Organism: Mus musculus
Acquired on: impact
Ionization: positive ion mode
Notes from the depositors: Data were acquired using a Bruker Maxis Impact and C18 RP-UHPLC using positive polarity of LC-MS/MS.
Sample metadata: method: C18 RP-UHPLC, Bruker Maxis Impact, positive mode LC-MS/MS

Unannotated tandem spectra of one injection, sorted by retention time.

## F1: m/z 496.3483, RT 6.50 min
496.3455 = 0.14
478.3403 = 0.03
355.2664 = 0.03
313.2802 = 0.04
258.1136 = 0.03
185.0801 = 0.07
184.0768 = 1.00
179.0744 = 0.05
165.0931 = 0.02
149.0969 = 0.04
125.0014 = 0.07
104.1091 = 0.21
86.0978 = 0.05

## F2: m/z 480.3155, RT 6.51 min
341.3046 = 0.03
340.2991 = 0.26
339.2949 = 1.00
308.2985 = 0.07
265.2568 = 0.03
203.1480 = 0.03
189.1300 = 0.12
177.1655 = 0.03
165.0950 = 0.12
163.1493 = 0.03
151.0779 = 0.04
150.1024 = 0.05
149.1347 = 0.05
149.0990 = 0.29
135.1188 = 0.06
121.1025 = 0.05
109.1022 = 0.03
107.0879 = 0.03
97.1023 = 0.03
95.0873 = 0.06
83.0880 = 0.03
81.0717 = 0.04

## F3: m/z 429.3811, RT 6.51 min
427.2935 = 0.10
427.2538 = 0.39
411.3648 = 0.05
393.2686 = 0.11
335.1942 = 0.02
217.1630 = 0.03
203.1460 = 0.14
190.1364 = 0.07
189.1304 = 0.47
175.1148 = 0.11
174.1046 = 0.03
159.1200 = 0.02
151.0784 = 0.03
150.1017 = 0.09
149.0983 = 1.00
145.0628 = 0.09
123.1188 = 0.03
121.1035 = 0.04
109.1038 = 0.02
106.0514 = 0.05
97.1026 = 0.02
95.0871 = 0.02

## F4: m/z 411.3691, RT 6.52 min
353.2070 = 0.02
203.1465 = 0.16
190.1325 = 0.12
189.1307 = 0.75
188.1232 = 0.05
187.1155 = 0.03
176.1179 = 0.03
175.1144 = 0.31
174.1058 = 0.07
161.1328 = 0.04
160.0906 = 0.03
150.1023 = 0.10
149.0980 = 1.00
147.1188 = 0.02
145.0629 = 0.02
137.1330 = 0.03
137.0966 = 0.03
135.0819 = 0.06
133.1024 = 0.03
121.1052 = 0.03
119.0885 = 0.02
109.1032 = 0.04

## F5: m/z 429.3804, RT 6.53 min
427.2874 = 0.08
427.2529 = 0.13
393.2643 = 0.07
353.2058 = 0.03
335.1972 = 0.06
251.2441 = 0.03
203.1448 = 0.09
190.1346 = 0.09
189.1303 = 0.60
188.1230 = 0.03
175.1149 = 0.12
174.1080 = 0.06
151.0773 = 0.22
150.1019 = 0.16
149.1348 = 0.04
149.0986 = 1.00
145.0614 = 0.07
135.1169 = 0.04
121.1041 = 0.05
116.0386 = 0.04
109.1030 = 0.06
106.0514 = 0.03

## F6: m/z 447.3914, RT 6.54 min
445.2937 = 0.04
444.2861 = 0.03
411.3734 = 0.04
264.2759 = 0.03
203.1464 = 0.09
199.1502 = 0.03
190.1337 = 0.07
189.1304 = 0.65
175.1134 = 0.15
174.1049 = 0.06
165.0930 = 0.17
159.1203 = 0.03
150.1010 = 0.11
149.1359 = 0.03
149.0985 = 1.00
137.1353 = 0.03
135.0821 = 0.04
123.1180 = 0.03
121.1011 = 0.03
109.1036 = 0.03
105.0731 = 0.02

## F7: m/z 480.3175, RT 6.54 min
340.2978 = 0.04
339.2965 = 0.14
313.2798 = 0.09
203.1464 = 0.06
190.1338 = 0.05
189.1313 = 0.23
175.1159 = 0.04
166.0955 = 0.04
165.0949 = 0.32
151.0838 = 0.04
150.1001 = 0.08
149.0985 = 1.00
137.1353 = 0.04
137.0987 = 0.05
135.1212 = 0.04
111.0839 = 0.04
109.1027 = 0.07

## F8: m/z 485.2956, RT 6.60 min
485.2951 = 0.30
483.3534 = 0.48
482.3058 = 0.04
437.1965 = 0.13
419.1836 = 0.21
383.1653 = 0.04
341.3008 = 0.10
340.2954 = 0.05
315.2853 = 0.04
314.2820 = 0.31
313.2797 = 1.00
239.2393 = 0.07
173.0249 = 0.07
165.0944 = 0.03
155.0134 = 0.13
149.1375 = 0.06
149.0973 = 0.04
137.1313 = 0.03
123.1177 = 0.04
121.1013 = 0.05
98.9869 = 0.07
95.0860 = 0.03

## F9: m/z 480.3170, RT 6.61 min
341.3021 = 0.04
340.2994 = 0.26
339.2951 = 1.00
313.2773 = 0.02
309.3049 = 0.05
308.3004 = 0.17
247.2469 = 0.02
216.0675 = 0.03
173.0263 = 0.02
165.0937 = 0.03
155.0128 = 0.04
149.1352 = 0.03
149.0987 = 0.04
135.1188 = 0.03
121.1037 = 0.03
109.1042 = 0.03

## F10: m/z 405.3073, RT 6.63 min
369.2868 = 0.29
356.2716 = 0.15
355.2687 = 0.49
337.2582 = 0.24
319.2474 = 0.13
310.2672 = 0.27
309.2628 = 1.00
245.1578 = 0.13
227.1849 = 0.13
215.1835 = 0.28
213.1665 = 0.23
201.1674 = 0.17
199.1514 = 0.33
187.1506 = 0.13
185.1371 = 0.14
159.1208 = 0.17
149.1355 = 0.31
147.1185 = 0.24
146.1071 = 0.12
145.1038 = 0.71
133.1042 = 0.15
105.0723 = 0.13

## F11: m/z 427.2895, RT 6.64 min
427.2899 = 1.00
322.3175 = 0.04
296.3011 = 0.06
203.1482 = 0.08
203.1085 = 0.02
191.1033 = 0.02
190.1317 = 0.03
189.1301 = 0.29
188.1229 = 0.02
176.1175 = 0.03
175.1142 = 0.08
165.0925 = 0.03
159.1190 = 0.04
150.1008 = 0.08
149.0988 = 0.58
147.1221 = 0.02
123.1211 = 0.03
121.1025 = 0.02
119.0871 = 0.02
81.0716 = 0.02

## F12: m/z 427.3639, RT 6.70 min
427.3655 = 0.03
425.3545 = 0.04
425.2322 = 0.06
337.1820 = 0.11
301.2242 = 0.03
296.2980 = 0.03
203.1454 = 0.03
190.1306 = 0.03
189.1292 = 0.14
175.1151 = 0.10
161.1314 = 0.04
151.0784 = 0.05
150.1024 = 0.11
149.0990 = 1.00
147.1187 = 0.04
145.1052 = 0.04
135.1176 = 0.03
133.1058 = 0.03
131.0853 = 0.03
123.0819 = 0.03
121.1028 = 0.04
109.1055 = 0.04
